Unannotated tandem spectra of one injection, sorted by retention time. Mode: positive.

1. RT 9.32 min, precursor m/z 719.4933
m/z (Th) | rel. int.
----- | -----
226.955 | 28.1
294.981 | 14.8
430.914 | 15.9
651.771 | 13.9
695.131 | 14.6
715.160 | 14.8
715.520 | 22.8
715.995 | 19.3
716.473 | 13.3
716.511 | 15.2
716.560 | 27.8
717.024 | 23.9
717.508 | 55.4
719.496 | 100.0

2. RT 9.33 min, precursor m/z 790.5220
m/z (Th) | rel. int.
----- | -----
174.935 | 6.2
226.952 | 12.5
362.919 | 10.4
755.372 | 6.5
756.022 | 7.0
756.525 | 100.0
757.026 | 89.2
757.526 | 60.4
758.032 | 23.2
758.533 | 14.6
769.142 | 10.7
787.581 | 11.8
788.552 | 12.8
788.848 | 6.5

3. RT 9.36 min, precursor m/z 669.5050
m/z (Th) | rel. int.
----- | -----
226.951 | 19.1
239.125 | 58.4
294.937 | 15.0
361.239 | 16.1
362.932 | 22.8
387.218 | 18.5
389.227 | 13.8
403.254 | 11.2
633.432 | 13.4
644.425 | 11.6
666.978 | 11.8
667.533 | 12.0
667.574 | 14.4
669.504 | 100.0

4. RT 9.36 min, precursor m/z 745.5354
m/z (Th) | rel. int.
----- | -----
173.153 | 18.9
226.951 | 31.8
265.964 | 26.3
362.920 | 23.3
401.941 | 26.3
674.487 | 19.8
709.378 | 100.0
724.823 | 21.8
741.519 | 21.6
742.014 | 41.7
742.508 | 28.5
742.564 | 19.1
743.535 | 42.7
745.546 | 55.8

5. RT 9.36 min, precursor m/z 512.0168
m/z (Th) | rel. int.
----- | -----
226.223 | 11.4
226.949 | 13.6
257.039 | 10.0
261.114 | 10.4
263.798 | 9.4
375.207 | 8.6
392.205 | 9.8
471.348 | 10.8
501.934 | 9.0
509.378 | 10.6
510.327 | 10.6
510.408 | 10.4
510.516 | 9.6
512.018 | 100.0

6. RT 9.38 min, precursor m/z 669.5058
m/z (Th) | rel. int.
----- | -----
158.965 | 24.3
226.951 | 28.6
235.011 | 16.1
239.125 | 74.1
240.127 | 21.3
242.066 | 16.1
283.257 | 27.0
361.231 | 17.7
389.232 | 15.8
431.271 | 15.5
462.253 | 15.3
553.841 | 15.0
667.508 | 16.9
669.508 | 100.0

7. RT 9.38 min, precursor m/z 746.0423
m/z (Th) | rel. int.
----- | -----
173.153 | 43.1
174.152 | 33.5
185.134 | 37.1
214.153 | 27.8
226.953 | 62.0
265.960 | 37.7
369.267 | 26.8
430.918 | 27.5
709.379 | 100.0
710.390 | 27.8
725.160 | 36.7
742.018 | 29.7
743.544 | 75.7
743.631 | 25.6

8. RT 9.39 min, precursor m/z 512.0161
m/z (Th) | rel. int.
----- | -----
165.096 | 7.8
184.978 | 7.8
200.960 | 10.0
218.126 | 8.3
226.954 | 8.9
265.973 | 10.2
270.255 | 7.6
291.026 | 8.5
307.991 | 9.1
482.994 | 10.4
509.254 | 8.0
509.847 | 8.0
510.323 | 9.1
512.014 | 100.0

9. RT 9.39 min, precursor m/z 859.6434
m/z (Th) | rel. int.
----- | -----
226.952 | 46.8
265.963 | 17.6
362.924 | 29.2
547.350 | 15.7
729.516 | 14.5
757.036 | 15.9
792.597 | 100.0
793.598 | 53.0
794.604 | 23.1
855.615 | 23.4
856.616 | 23.6
857.564 | 35.4
857.634 | 22.7
859.642 | 87.9

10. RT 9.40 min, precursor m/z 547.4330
m/z (Th) | rel. int.
----- | -----
91.064 | 10.7
107.085 | 7.8
160.116 | 10.1
170.971 | 7.6
194.965 | 11.5
217.891 | 10.5
249.149 | 7.6
252.880 | 12.6
263.162 | 100.0
263.197 | 8.2
264.163 | 14.1
265.166 | 7.8
271.115 | 9.8
547.427 | 38.6

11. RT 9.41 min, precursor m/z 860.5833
m/z (Th) | rel. int.
----- | -----
104.990 | 24.8
226.949 | 43.9
419.239 | 22.2
641.486 | 16.5
712.785 | 16.2
756.551 | 20.5
792.592 | 100.0
793.603 | 53.6
794.605 | 47.0
836.892 | 16.5
841.558 | 17.4
842.268 | 17.9
857.558 | 29.3
857.615 | 31.1

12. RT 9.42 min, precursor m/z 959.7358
m/z (Th) | rel. int.
----- | -----
158.965 | 15.4
226.952 | 33.8
265.964 | 9.9
362.922 | 9.1
430.917 | 8.2
493.289 | 7.4
701.465 | 7.2
756.521 | 8.9
824.603 | 8.5
955.726 | 11.2
957.627 | 7.5
957.706 | 9.0
957.983 | 7.2
959.735 | 100.0

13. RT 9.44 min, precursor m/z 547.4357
m/z (Th) | rel. int.
----- | -----
103.093 | 10.0
159.123 | 11.3
170.997 | 9.6
189.052 | 11.7
220.748 | 9.8
244.196 | 9.2
263.068 | 9.0
263.163 | 100.0
264.163 | 16.7
386.695 | 9.0
480.312 | 20.3
483.349 | 9.2
544.371 | 10.5
547.432 | 40.0

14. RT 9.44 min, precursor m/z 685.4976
m/z (Th) | rel. int.
----- | -----
158.970 | 17.9
226.951 | 51.5
265.961 | 19.1
375.209 | 26.4
401.231 | 55.5
403.246 | 23.6
430.925 | 36.4
485.073 | 17.6
644.093 | 19.7
682.014 | 17.9
682.466 | 19.4
683.485 | 39.4
683.557 | 24.5
685.501 | 100.0

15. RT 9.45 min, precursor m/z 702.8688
m/z (Th) | rel. int.
----- | -----
158.964 | 16.3
226.952 | 100.0
227.955 | 11.3
265.961 | 12.1
294.935 | 17.0
362.926 | 27.7
430.911 | 25.9
498.895 | 8.3
498.903 | 9.3
675.020 | 8.0
699.524 | 15.3
700.478 | 7.6
700.517 | 8.5
700.795 | 8.2

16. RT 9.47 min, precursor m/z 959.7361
m/z (Th) | rel. int.
----- | -----
129.990 | 4.6
158.963 | 4.8
195.204 | 2.2
226.951 | 19.0
232.909 | 2.2
254.213 | 2.9
265.966 | 3.9
362.925 | 2.8
420.890 | 2.3
469.924 | 2.2
684.377 | 2.7
955.669 | 2.2
957.687 | 2.8
959.736 | 100.0

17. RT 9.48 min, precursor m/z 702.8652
m/z (Th) | rel. int.
----- | -----
81.987 | 8.8
158.964 | 52.2
226.951 | 100.0
308.239 | 9.1
362.925 | 30.1
388.461 | 8.6
401.232 | 11.8
415.287 | 8.3
430.924 | 9.6
632.687 | 8.9
659.465 | 8.8
675.117 | 8.6
699.497 | 10.7
700.465 | 14.2

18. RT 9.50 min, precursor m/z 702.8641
m/z (Th) | rel. int.
----- | -----
69.890 | 10.4
129.987 | 8.7
152.003 | 9.9
158.964 | 72.9
159.990 | 9.1
226.951 | 100.0
362.920 | 22.1
362.976 | 9.8
380.933 | 9.5
419.247 | 9.5
504.253 | 9.6
678.438 | 9.1
684.216 | 9.1
700.831 | 9.0

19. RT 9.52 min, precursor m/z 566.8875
m/z (Th) | rel. int.
----- | -----
107.967 | 11.8
158.964 | 42.5
184.881 | 9.0
226.952 | 100.0
250.158 | 10.0
267.161 | 10.2
282.285 | 11.2
294.933 | 12.2
337.887 | 8.2
361.210 | 8.0
430.903 | 8.8
439.253 | 8.2
564.657 | 8.8
565.248 | 8.4

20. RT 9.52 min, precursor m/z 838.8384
m/z (Th) | rel. int.
----- | -----
158.965 | 77.4
176.044 | 12.4
226.952 | 100.0
226.988 | 12.4
294.938 | 17.7
301.223 | 18.1
362.926 | 43.1
362.969 | 19.3
430.915 | 28.9
756.516 | 12.6
757.012 | 14.8
836.067 | 19.1
836.587 | 18.3
837.070 | 18.5

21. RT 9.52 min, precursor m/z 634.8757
m/z (Th) | rel. int.
----- | -----
90.979 | 10.5
158.964 | 43.4
175.926 | 7.9
226.952 | 100.0
265.967 | 7.5
283.270 | 12.3
284.257 | 8.0
307.900 | 7.3
311.293 | 7.8
362.926 | 11.8
461.368 | 7.0
531.362 | 7.3
631.493 | 10.2
633.082 | 7.3

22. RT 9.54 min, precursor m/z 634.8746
m/z (Th) | rel. int.
----- | -----
46.984 | 10.6
90.976 | 13.3
129.984 | 9.2
158.965 | 80.0
226.951 | 100.0
227.954 | 17.8
294.928 | 14.7
333.199 | 9.4
348.233 | 11.9
360.950 | 8.5
407.269 | 9.0
496.321 | 9.0
502.884 | 9.7
573.395 | 9.2

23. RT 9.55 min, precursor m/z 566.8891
m/z (Th) | rel. int.
----- | -----
123.042 | 7.6
143.081 | 9.0
158.963 | 58.1
162.931 | 7.4
183.095 | 8.3
184.141 | 10.6
226.952 | 100.0
228.966 | 9.4
234.027 | 7.8
259.148 | 7.6
300.154 | 7.4
362.926 | 19.4
431.928 | 9.0
475.216 | 8.1

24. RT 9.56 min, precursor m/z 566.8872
m/z (Th) | rel. int.
----- | -----
90.977 | 10.0
115.060 | 7.4
158.964 | 52.0
159.966 | 22.8
162.946 | 7.6
175.043 | 7.3
226.951 | 100.0
227.954 | 6.8
242.831 | 7.6
255.067 | 10.3
298.953 | 8.1
301.202 | 7.4
360.070 | 9.6
565.059 | 10.1

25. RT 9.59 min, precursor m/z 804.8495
m/z (Th) | rel. int.
----- | -----
158.965 | 35.1
226.953 | 100.0
227.951 | 23.7
294.942 | 20.0
362.925 | 56.8
401.940 | 19.9
430.915 | 23.7
431.923 | 11.4
537.909 | 11.4
566.894 | 22.5
702.854 | 22.7
770.839 | 20.7
801.583 | 16.6
802.522 | 11.6

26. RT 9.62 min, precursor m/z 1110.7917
m/z (Th) | rel. int.
----- | -----
158.967 | 15.4
226.951 | 100.0
362.923 | 32.0
430.914 | 65.5
431.922 | 21.5
498.907 | 48.8
566.883 | 39.2
634.871 | 47.6
702.863 | 67.6
770.856 | 41.9
838.838 | 57.3
839.844 | 14.3
906.827 | 35.8
974.820 | 77.1

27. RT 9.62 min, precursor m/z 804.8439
m/z (Th) | rel. int.
----- | -----
158.966 | 22.2
226.951 | 100.0
265.968 | 15.2
294.939 | 14.9
362.926 | 39.9
430.913 | 72.0
431.916 | 8.2
469.923 | 10.4
498.895 | 20.7
566.892 | 26.3
634.877 | 8.3
702.856 | 18.2
703.862 | 9.3
770.843 | 10.8

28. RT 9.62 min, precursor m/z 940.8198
m/z (Th) | rel. int.
----- | -----
158.965 | 30.9
226.951 | 100.0
227.962 | 10.3
294.940 | 11.2
362.928 | 31.7
430.911 | 36.6
498.898 | 19.8
566.886 | 17.5
567.893 | 8.5
634.879 | 12.6
702.863 | 11.9
703.865 | 6.7
770.846 | 10.8
838.828 | 8.5

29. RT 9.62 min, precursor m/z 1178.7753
m/z (Th) | rel. int.
----- | -----
158.964 | 28.7
226.951 | 93.9
294.932 | 37.6
362.927 | 51.1
430.912 | 100.0
566.893 | 69.5
634.875 | 33.2
702.866 | 62.6
770.845 | 64.5
838.843 | 53.2
906.815 | 36.8
906.833 | 49.0
1042.792 | 27.1
1110.795 | 37.9

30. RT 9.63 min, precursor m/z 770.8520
m/z (Th) | rel. int.
----- | -----
90.976 | 6.3
158.965 | 52.3
226.952 | 100.0
362.927 | 28.5
430.915 | 7.8

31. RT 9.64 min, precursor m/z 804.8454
m/z (Th) | rel. int.
----- | -----
158.964 | 26.2
226.952 | 100.0
265.966 | 5.1
294.940 | 16.9
362.926 | 40.6
401.940 | 4.9
430.913 | 41.2
498.901 | 19.6
566.887 | 24.9
567.898 | 5.7
634.871 | 12.8
635.882 | 7.4
702.866 | 21.6
770.850 | 8.6

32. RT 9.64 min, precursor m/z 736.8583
m/z (Th) | rel. int.
----- | -----
158.966 | 18.9
226.952 | 100.0
265.962 | 7.6
294.940 | 7.4
362.926 | 35.9
364.933 | 4.6
430.917 | 38.5
431.917 | 8.7
498.898 | 13.2
507.129 | 4.7
566.893 | 15.3
634.882 | 13.7
702.857 | 10.1

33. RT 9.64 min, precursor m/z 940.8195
m/z (Th) | rel. int.
----- | -----
158.966 | 15.9
226.951 | 100.0
294.937 | 6.5
362.925 | 37.9
430.914 | 42.4
431.948 | 6.7
498.902 | 21.1
566.892 | 17.3
634.876 | 8.1
702.864 | 17.1
703.839 | 6.5
770.855 | 12.6
838.846 | 17.7
906.814 | 10.7

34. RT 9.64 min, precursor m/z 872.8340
m/z (Th) | rel. int.
----- | -----
158.966 | 21.4
226.951 | 100.0
294.942 | 20.9
362.926 | 60.4
430.911 | 49.4
469.930 | 10.7
498.901 | 65.6
566.880 | 16.2
634.873 | 41.1
702.861 | 34.4
770.850 | 25.0
829.973 | 12.8
838.842 | 18.6
869.636 | 11.0

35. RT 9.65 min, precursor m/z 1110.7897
m/z (Th) | rel. int.
----- | -----
158.964 | 31.1
226.952 | 89.0
362.924 | 60.3
430.910 | 100.0
498.896 | 37.7
566.884 | 52.3
634.873 | 40.0
702.863 | 50.4
770.848 | 35.6
838.839 | 31.3
839.823 | 17.3
974.815 | 18.7
1042.794 | 18.1
1076.805 | 14.7

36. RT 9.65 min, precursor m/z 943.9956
m/z (Th) | rel. int.
----- | -----
73.095 | 8.3
121.981 | 7.5
145.098 | 8.1
158.964 | 30.1
200.952 | 11.8
226.953 | 100.0
260.183 | 7.6
286.992 | 28.1
362.927 | 21.6
430.911 | 19.8
432.904 | 8.7
566.884 | 11.6
879.499 | 10.8
943.997 | 20.8

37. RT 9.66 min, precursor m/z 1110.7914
m/z (Th) | rel. int.
----- | -----
158.963 | 21.8
226.952 | 100.0
362.929 | 52.2
430.914 | 85.4
566.889 | 75.1
567.877 | 21.8
634.872 | 22.4
635.871 | 22.7
702.863 | 47.0
770.852 | 43.7
838.846 | 57.2
906.825 | 26.0
906.873 | 24.3
1042.796 | 29.8

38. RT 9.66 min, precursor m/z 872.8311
m/z (Th) | rel. int.
----- | -----
158.964 | 24.9
226.950 | 100.0
294.939 | 15.3
362.924 | 63.0
395.093 | 11.2
401.935 | 14.1
430.913 | 22.7
498.907 | 22.3
499.904 | 12.1
566.887 | 34.3
575.278 | 11.2
634.877 | 12.9
702.851 | 10.6
770.852 | 14.5

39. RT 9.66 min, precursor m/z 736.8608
m/z (Th) | rel. int.
----- | -----
158.962 | 18.3
226.951 | 100.0
227.957 | 16.7
265.960 | 17.8
357.892 | 11.5
362.925 | 52.1
430.913 | 40.2
498.905 | 16.7
526.756 | 10.4
634.873 | 23.7
634.945 | 10.0
650.173 | 10.2
734.331 | 14.4
734.547 | 13.0

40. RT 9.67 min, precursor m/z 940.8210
m/z (Th) | rel. int.
----- | -----
133.102 | 57.3
158.965 | 93.8
226.949 | 74.0
267.044 | 54.2
349.087 | 54.2
362.924 | 100.0
430.969 | 54.2
452.861 | 57.3
600.772 | 56.2
619.768 | 56.2
681.945 | 68.8
861.538 | 54.2
904.597 | 56.2
931.573 | 57.3

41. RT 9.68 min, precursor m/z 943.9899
m/z (Th) | rel. int.
----- | -----
158.965 | 27.4
219.116 | 13.1
226.948 | 40.7
287.995 | 17.1
306.894 | 16.9
308.888 | 14.1
338.893 | 12.6
368.129 | 12.1
376.278 | 12.6
442.865 | 11.7
444.851 | 11.4
463.198 | 14.3
564.969 | 13.1
943.986 | 100.0

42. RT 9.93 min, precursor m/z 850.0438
m/z (Th) | rel. int.
----- | -----
164.960 | 12.0
201.119 | 8.9
231.137 | 7.7
237.147 | 7.8
245.939 | 10.9
299.056 | 8.0
391.941 | 8.6
563.975 | 11.1
615.675 | 8.3
675.991 | 8.2
692.945 | 7.7
695.093 | 7.7
807.999 | 100.0
809.006 | 18.5

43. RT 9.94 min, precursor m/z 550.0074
m/z (Th) | rel. int.
----- | -----
113.961 | 16.5
115.960 | 100.0
117.962 | 17.0
166.938 | 19.8
186.944 | 17.8
376.459 | 19.5
462.984 | 25.1
472.843 | 15.5
509.479 | 46.1
517.983 | 15.8
518.468 | 16.5
526.992 | 77.7
527.493 | 33.3
536.987 | 16.0

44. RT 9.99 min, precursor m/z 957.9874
m/z (Th) | rel. int.
----- | -----
366.144 | 65.7
541.091 | 65.7
715.723 | 67.2
733.408 | 62.7
742.023 | 88.0
769.163 | 85.1
816.626 | 100.0
866.604 | 82.1
889.835 | 68.7
903.453 | 73.1
922.010 | 65.7
923.005 | 67.2
926.606 | 74.6
957.989 | 92.5

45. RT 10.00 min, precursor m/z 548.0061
m/z (Th) | rel. int.
----- | -----
115.960 | 100.0
117.961 | 22.8
133.971 | 29.9
342.972 | 16.4
438.769 | 15.1
452.966 | 16.4
470.985 | 31.7
508.973 | 18.8
509.484 | 15.6
526.990 | 60.8
527.483 | 39.2
527.985 | 23.0
528.496 | 32.5
545.947 | 19.8

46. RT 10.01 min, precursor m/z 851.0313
m/z (Th) | rel. int.
----- | -----
319.032 | 9.5
587.735 | 9.1
649.189 | 13.6
654.815 | 9.5
658.943 | 10.5
661.949 | 9.5
675.974 | 9.3
694.066 | 9.5
721.261 | 9.3
747.674 | 9.9
807.998 | 100.0
809.007 | 33.9
810.004 | 10.1
851.036 | 11.2

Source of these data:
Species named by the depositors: Homo sapiens
Acquired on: maXis
Study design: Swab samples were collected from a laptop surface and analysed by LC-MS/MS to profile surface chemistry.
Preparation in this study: Swabs of laptop surface extracted and analysed by LC-MS/MS on a Bruker maXis instrument.
Sample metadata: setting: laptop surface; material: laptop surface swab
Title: laptop v3
Keywords: Laptop
